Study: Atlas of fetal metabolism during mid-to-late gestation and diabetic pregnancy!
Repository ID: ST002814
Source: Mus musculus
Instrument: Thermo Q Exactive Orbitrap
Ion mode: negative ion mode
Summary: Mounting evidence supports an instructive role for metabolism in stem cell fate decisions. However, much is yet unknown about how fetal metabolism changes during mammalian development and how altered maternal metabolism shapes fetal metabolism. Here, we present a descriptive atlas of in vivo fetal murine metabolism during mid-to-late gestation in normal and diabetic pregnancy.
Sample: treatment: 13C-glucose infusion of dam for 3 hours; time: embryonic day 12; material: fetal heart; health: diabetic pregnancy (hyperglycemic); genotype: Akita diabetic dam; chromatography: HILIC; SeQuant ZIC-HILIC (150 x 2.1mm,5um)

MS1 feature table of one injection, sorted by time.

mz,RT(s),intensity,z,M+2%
417.1877,382,2.1e4,-,-
130.0135,382,1.9e4,-,-
101.0119,382,1.7e4,-,-
258.0745,382,1.5e4,-,-
143.0114,382,1.4e4,-,-
116.0341,385,2.2e5,-,-
353.1562,385,1.2e5,-,-
203.0918,385,9.8e4,-,-
344.1016,385,8.7e4,-,-
367.1046,385,8.0e4,-,-
283.0296,385,7.9e4,-,-
236.0771,385,6.5e4,-,-
224.0558,385,5.1e4,-,-
349.1613,385,5.0e4,-,-
195.0741,385,3.4e4,-,-
334.1981,385,2.9e4,-,-
410.1776,385,2.8e4,-,-
118.0399,385,2.7e4,-,-
174.9915,385,2.5e4,-,-
175.0239,385,2.0e4,-,-
243.0272,385,1.8e4,-,-
111.0187,388,1.8e5,-,-
113.0232,388,1.3e5,-,-
245.1139,388,9.5e4,-,-
242.0513,388,4.6e4,-,-
383.1137,388,4.4e4,-,-
185.0753,388,4.4e4,-,-
361.0067,388,4.4e4,-,-
193.0347,388,4.2e4,-,-
318.1033,388,3.3e4,-,-
88.0027,388,3.0e4,-,-
166.0170,388,2.4e4,-,-
253.0926,388,2.2e4,-,-
238.0929,388,2.2e4,-,-
315.0928,391,3.0e5,1,9
133.0131,391,2.2e5,-,-
190.0137,391,1.6e5,-,-
343.0878,391,1.0e5,-,-
321.1131,391,6.5e4,-,-
135.0074,391,4.6e4,-,-
153.0157,391,3.5e4,-,-
211.0388,391,3.5e4,-,-
207.0504,391,1.8e4,-,-
174.9537,391,1.8e4,-,-
181.0624,391,1.7e4,-,-
102.0548,395,3.1e5,-,-
323.0786,395,2.1e5,1,10
137.0329,395,1.3e5,-,-
135.0102,395,1.0e5,-,-
182.9555,395,9.0e4,-,-
372.1142,395,6.8e4,-,-
310.0778,395,5.6e4,-,-
322.0823,395,5.3e4,-,-
134.9861,395,5.1e4,-,-
336.9894,395,4.7e4,-,-
329.0990,395,4.0e4,-,-
156.9421,395,3.5e4,-,-
184.9881,395,3.5e4,-,-
296.1347,395,2.0e4,-,-
162.9999,395,1.9e4,-,-
134.9600,395,1.9e4,-,-
279.0526,398,2.0e5,-,-
308.9949,398,1.5e5,-,-
135.0460,398,1.4e5,-,-
211.0006,398,1.3e5,-,-
334.9911,398,1.1e5,-,-
303.0580,398,7.5e4,-,-
267.0250,398,7.4e4,-,-
316.9804,398,7.3e4,-,-
135.0700,398,7.1e4,-,-
157.0106,398,5.9e4,-,-
346.1175,398,5.7e4,-,-
207.0290,398,3.5e4,-,-
135.0168,398,3.3e4,-,-
135.0507,398,3.1e4,-,-
125.8990,398,3.0e4,-,-
317.1085,401,2.2e5,-,-
272.0542,401,1.3e5,-,-
192.9876,401,1.3e5,-,-
324.0981,401,1.2e5,-,-
135.0233,401,1.1e5,-,-
331.1145,401,9.6e4,-,-
271.0669,401,9.5e4,-,-
142.9161,401,5.2e4,-,-
456.1304,401,5.1e4,-,-
323.1286,401,4.9e4,-,-
140.9181,401,4.9e4,-,-
418.1563,401,4.4e4,-,-
403.5550,401,4.4e4,-,-
210.0038,401,4.1e4,-,-
135.0393,401,3.5e4,-,-
328.1039,401,3.3e4,-,-
166.0608,401,3.2e4,-,-
186.0876,401,3.1e4,-,-
333.9948,401,2.9e4,-,-
187.0910,405,2.6e5,-,-
345.1035,405,2.3e5,1,-
303.0017,405,1.3e5,-,-
254.8817,405,9.4e4,-,-
252.8837,405,9.3e4,-,-
353.0892,405,8.8e4,-,-
371.1360,405,7.2e4,-,-
184.0810,405,6.7e4,-,-
373.0983,405,5.3e4,-,-
274.0512,405,4.6e4,-,-
808.1180,405,3.8e4,-,-
205.0370,408,3.1e5,2,-
78.9176,408,2.2e5,-,-
80.9155,408,2.2e5,-,-
305.0446,408,1.7e5,-,-
96.9570,408,1.5e5,-,-
406.1284,408,1.3e5,1,-
267.0179,408,8.7e4,-,-
370.0631,408,6.8e4,-,-
169.8330,408,6.2e4,-,-
368.0652,408,6.1e4,-,-
399.1308,408,4.6e4,-,-
304.9987,408,4.5e4,-,-
292.0033,408,4.2e4,-,-
163.0021,408,4.1e4,-,-
110.9745,408,3.4e4,-,-
201.0761,411,3.2e5,-,-
127.0249,411,3.0e5,-,-
304.0156,411,2.3e5,-,-
312.9080,411,2.2e5,1,41
239.0032,411,2.0e5,-,-
362.0453,411,1.7e5,1,95
288.1393,411,1.5e5,-,-
152.8825,411,1.5e5,-,-
132.8667,411,1.5e5,-,-
144.8685,411,1.4e5,-,-
150.8854,411,1.3e5,-,-
96.9208,411,1.2e5,-,-
130.8880,411,1.2e5,-,-
284.0489,411,1.2e5,-,-
128.8909,411,1.1e5,-,-
96.9431,411,1.1e5,-,-
178.0712,411,1.0e5,-,-
196.0736,411,1.0e5,-,-
269.0152,411,1.0e5,-,-
329.9222,411,9.9e4,-,-
108.9007,411,8.3e4,-,-
363.9710,411,7.5e4,-,-
138.8742,411,7.1e4,-,-
361.9742,411,6.8e4,-,-
363.0222,411,5.7e4,-,-
217.0147,411,5.6e4,-,-
217.0568,411,5.4e4,-,-
433.0638,411,5.3e4,-,-
136.8763,411,5.2e4,-,-
378.0510,411,4.9e4,-,-
210.8414,411,4.7e4,-,-
308.0095,411,4.3e4,-,-
181.0244,411,4.2e4,-,-
320.0769,411,3.2e4,-,-
250.0501,414,3.0e5,-,-
193.0125,414,2.9e5,-,-
209.9334,414,2.5e5,-,-
222.0646,414,2.3e5,-,-
313.0402,414,2.0e5,-,-
257.0542,414,2.0e5,1,31
196.0641,414,1.9e5,-,-
323.1125,414,1.8e5,-,-
306.0126,414,1.7e5,-,-
249.0470,414,1.6e5,-,-
283.1136,414,1.6e5,-,-
288.9088,414,1.5e5,-,-
130.9561,414,1.5e5,-,-
572.0790,414,1.3e5,-,-
218.9402,414,1.3e5,-,-
283.0296,414,1.3e5,-,-
146.8655,414,1.3e5,-,-
214.0482,414,1.2e5,-,-
252.9410,414,1.1e5,-,-
160.0604,414,1.0e5,-,-
291.0655,414,1.0e5,-,-
252.0664,414,1.0e5,-,-
686.1149,414,9.9e4,-,-
139.0137,414,9.6e4,-,-
195.0096,414,9.4e4,-,-
273.1010,414,9.3e4,-,-
232.9240,414,9.1e4,-,-
168.8352,414,8.8e4,-,-
316.0801,414,8.7e4,-,-
177.0396,414,8.5e4,-,-
211.9306,414,8.5e4,-,-
220.9370,414,8.2e4,-,-
688.1119,414,7.9e4,-,-
224.0616,414,7.9e4,-,-
110.8976,414,7.5e4,-,-
198.9535,414,7.4e4,-,-
349.0164,414,7.1e4,-,-
263.0745,414,6.9e4,-,-
188.0920,414,6.1e4,-,-
258.9206,414,6.1e4,-,-
212.9277,414,5.6e4,-,-
242.1030,414,5.3e4,-,-
285.1206,414,5.0e4,-,-
285.1289,414,4.9e4,-,-
417.1790,414,4.8e4,-,-
